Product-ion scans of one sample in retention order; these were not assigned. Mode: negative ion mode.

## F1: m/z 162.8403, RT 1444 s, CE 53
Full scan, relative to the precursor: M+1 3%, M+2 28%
strong (>30%): 162.841
medium (5-30%): 148.108 77.099 91.975

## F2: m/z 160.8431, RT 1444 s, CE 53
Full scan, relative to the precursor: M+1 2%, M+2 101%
strong (>30%): 160.843
medium (5-30%): 156.224 59.288

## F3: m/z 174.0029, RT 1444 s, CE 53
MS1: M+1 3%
strong (>30%): 61.988
medium (5-30%): 121.473 54.961 56.278 83.595 91.109 95.536 82.690 88.163 77.234

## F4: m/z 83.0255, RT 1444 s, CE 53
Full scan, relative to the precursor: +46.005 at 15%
strong (>30%): 83.025
medium (5-30%): 79.772 54.267 58.339 71.196 56.575

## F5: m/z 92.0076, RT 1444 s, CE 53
strong (>30%): 70.701 73.218 79.243 53.221 60.379 51.035

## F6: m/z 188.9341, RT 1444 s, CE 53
strong (>30%): 144.960 141.816 91.976 180.038 87.983 58.041 65.069

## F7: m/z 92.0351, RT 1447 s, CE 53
strong (>30%): 92.035
weak (<5%): 59.529 77.042 52.041 84.780 60.346 53.833 64.351 65.619

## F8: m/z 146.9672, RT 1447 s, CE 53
strong (>30%): 61.988
medium (5-30%): 89.025 102.951
weak (<5%): 107.067 63.978 52.014

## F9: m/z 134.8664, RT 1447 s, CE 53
strong (>30%): 134.867
medium (5-30%): 75.588 116.316 101.608 68.526

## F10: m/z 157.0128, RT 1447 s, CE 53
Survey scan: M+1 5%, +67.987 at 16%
strong (>30%): 89.025
medium (5-30%): 94.244 76.506 108.464 117.631 145.944 62.527 85.536 131.089 83.246

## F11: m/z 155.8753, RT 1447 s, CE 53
strong (>30%): 57.976
medium (5-30%): 155.876 57.021

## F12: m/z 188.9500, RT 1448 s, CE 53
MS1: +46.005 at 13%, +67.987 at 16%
strong (>30%): 135.513 73.802 87.660 71.771 69.252 78.005 72.665 84.496 54.791 55.756

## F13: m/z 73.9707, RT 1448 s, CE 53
strong (>30%): 50.154

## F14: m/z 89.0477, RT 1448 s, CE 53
strong (>30%): 71.014 87.009
medium (5-30%): 72.993

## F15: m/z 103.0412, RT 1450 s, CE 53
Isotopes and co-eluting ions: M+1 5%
strong (>30%): 59.014 103.041 73.030 56.431 55.586

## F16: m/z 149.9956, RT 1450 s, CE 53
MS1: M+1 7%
strong (>30%): 134.904 57.483 50.489 112.104

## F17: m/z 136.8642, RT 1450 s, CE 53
strong (>30%): 136.864 93.035
medium (5-30%): 101.538 113.218 110.331 68.244 82.844

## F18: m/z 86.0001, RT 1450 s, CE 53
strong (>30%): 86.000 61.809 73.436 57.290

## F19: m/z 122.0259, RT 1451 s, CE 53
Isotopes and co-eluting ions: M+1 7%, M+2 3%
strong (>30%): 122.026 94.031 61.988 79.870 101.137 59.023

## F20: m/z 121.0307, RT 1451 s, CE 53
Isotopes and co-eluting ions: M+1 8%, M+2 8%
strong (>30%): 121.031
medium (5-30%): 99.430 81.629 87.706 69.796 52.324 62.868

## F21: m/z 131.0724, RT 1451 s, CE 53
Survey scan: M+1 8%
strong (>30%): 85.066 107.272 52.019 80.607 72.618 58.667 57.887 58.550 50.864

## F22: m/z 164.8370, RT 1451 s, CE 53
strong (>30%): 92.890 149.648 74.585 74.127 91.974 71.474 57.256 53.393 62.844 58.695

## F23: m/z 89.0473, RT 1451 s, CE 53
strong (>30%): 71.014 87.009

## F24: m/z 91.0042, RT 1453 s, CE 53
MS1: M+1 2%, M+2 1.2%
strong (>30%): 71.781 60.537 52.047

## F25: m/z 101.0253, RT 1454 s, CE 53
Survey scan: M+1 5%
strong (>30%): 90.009 61.012 64.004

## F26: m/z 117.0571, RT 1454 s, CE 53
strong (>30%): 99.927 73.029 115.097 71.050

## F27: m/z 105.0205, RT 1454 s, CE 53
strong (>30%): 73.738 59.014 86.792 66.123 72.988

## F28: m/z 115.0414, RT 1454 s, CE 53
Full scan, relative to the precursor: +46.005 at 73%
strong (>30%): 80.642 90.102 102.624 70.798 71.863 54.297 50.860 50.536 52.328

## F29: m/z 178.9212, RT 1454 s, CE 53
strong (>30%): 139.299 112.555 65.874 54.199

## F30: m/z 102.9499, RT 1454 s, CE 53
strong (>30%): 59.014 73.030 57.034 102.947 59.901

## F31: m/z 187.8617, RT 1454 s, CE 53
strong (>30%): 141.869 171.775 145.854 85.163 123.304 68.156 75.057

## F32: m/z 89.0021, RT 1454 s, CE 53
strong (>30%): 71.014 87.009

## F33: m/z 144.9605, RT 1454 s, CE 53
strong (>30%): 84.223 130.187 69.746

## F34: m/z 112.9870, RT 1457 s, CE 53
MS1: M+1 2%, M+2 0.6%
strong (>30%): 68.996
weak (<5%): 100.595 96.275 93.435 93.891 54.909 83.772

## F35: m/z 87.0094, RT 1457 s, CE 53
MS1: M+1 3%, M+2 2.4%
strong (>30%): 87.009 74.929
medium (5-30%): 67.111

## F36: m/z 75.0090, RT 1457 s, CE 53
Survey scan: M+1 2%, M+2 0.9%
strong (>30%): 75.009
medium (5-30%): 69.690

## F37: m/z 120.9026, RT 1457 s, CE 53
strong (>30%): 108.023 91.974 98.884

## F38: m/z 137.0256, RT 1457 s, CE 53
strong (>30%): 93.035
medium (5-30%): 69.071 72.184 98.303 74.115

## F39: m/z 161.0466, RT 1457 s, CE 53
strong (>30%): 91.975 77.619 57.458 118.064 50.622

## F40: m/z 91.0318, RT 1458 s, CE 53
strong (>30%): 91.029
medium (5-30%): 52.505 51.629 53.982

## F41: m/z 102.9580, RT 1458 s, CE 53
strong (>30%): 59.014 73.030 57.034

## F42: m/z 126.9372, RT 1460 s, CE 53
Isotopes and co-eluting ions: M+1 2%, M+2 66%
strong (>30%): 82.947
medium (5-30%): 94.622 115.216 89.500 52.897 51.213

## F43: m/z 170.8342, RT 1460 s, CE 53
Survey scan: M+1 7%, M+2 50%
strong (>30%): 170.834
medium (5-30%): 126.883 97.853 87.925

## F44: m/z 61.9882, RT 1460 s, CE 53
strong (>30%): 61.988

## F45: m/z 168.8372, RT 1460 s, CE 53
strong (>30%): 168.838 82.049 93.101 107.991 75.071

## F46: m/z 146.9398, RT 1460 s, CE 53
strong (>30%): 61.988
weak (<5%): 126.196 89.025 87.926 67.641 67.628 58.520

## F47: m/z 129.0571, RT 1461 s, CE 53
strong (>30%): 84.944 60.525

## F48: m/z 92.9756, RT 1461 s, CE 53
strong (>30%): 84.785 76.096 75.362 75.511 56.826

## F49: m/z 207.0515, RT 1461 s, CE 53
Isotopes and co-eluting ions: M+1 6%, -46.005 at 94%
strong (>30%): 181.577 78.214

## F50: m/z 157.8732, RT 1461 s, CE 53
strong (>30%): 57.976
medium (5-30%): 80.186 98.696 77.509 150.592 68.167 81.743 81.288

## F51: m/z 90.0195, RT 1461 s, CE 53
strong (>30%): 58.394

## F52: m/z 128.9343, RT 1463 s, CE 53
strong (>30%): 84.944 123.457 106.675 84.124 56.044 87.465 60.599 51.859 50.801

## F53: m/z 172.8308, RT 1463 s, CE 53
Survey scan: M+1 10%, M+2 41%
strong (>30%): 172.832
medium (5-30%): 135.208 112.366

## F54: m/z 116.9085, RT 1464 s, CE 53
strong (>30%): 99.927 75.556
medium (5-30%): 84.669 94.277 79.333

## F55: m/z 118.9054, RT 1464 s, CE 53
strong (>30%): 52.087 110.023 78.888 67.571 73.360 53.987

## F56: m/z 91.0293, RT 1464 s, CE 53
strong (>30%): 91.030
medium (5-30%): 61.118 50.912 64.056 63.405 62.838

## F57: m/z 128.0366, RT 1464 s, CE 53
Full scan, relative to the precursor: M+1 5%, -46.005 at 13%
strong (>30%): 128.037 98.185 101.148 50.628 69.271

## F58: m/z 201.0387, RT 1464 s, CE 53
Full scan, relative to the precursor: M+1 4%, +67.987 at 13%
strong (>30%): 89.025
medium (5-30%): 107.696 91.975 86.218 65.798 73.205 168.810 53.272

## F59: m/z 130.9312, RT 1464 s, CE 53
strong (>30%): 72.847 107.567

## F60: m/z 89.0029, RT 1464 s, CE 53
strong (>30%): 71.014 87.010

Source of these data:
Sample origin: Rattus norvegicus
Acquired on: Thermo Q Exactive Orbitrap
Study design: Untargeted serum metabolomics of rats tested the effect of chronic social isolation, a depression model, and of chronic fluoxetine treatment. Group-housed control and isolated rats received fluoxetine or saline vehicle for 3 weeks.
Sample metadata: health: control (group housed); time: 3 weeks treatment; material: serum; treatment: fluoxetine; dose: 15 mg/kg/day
Title: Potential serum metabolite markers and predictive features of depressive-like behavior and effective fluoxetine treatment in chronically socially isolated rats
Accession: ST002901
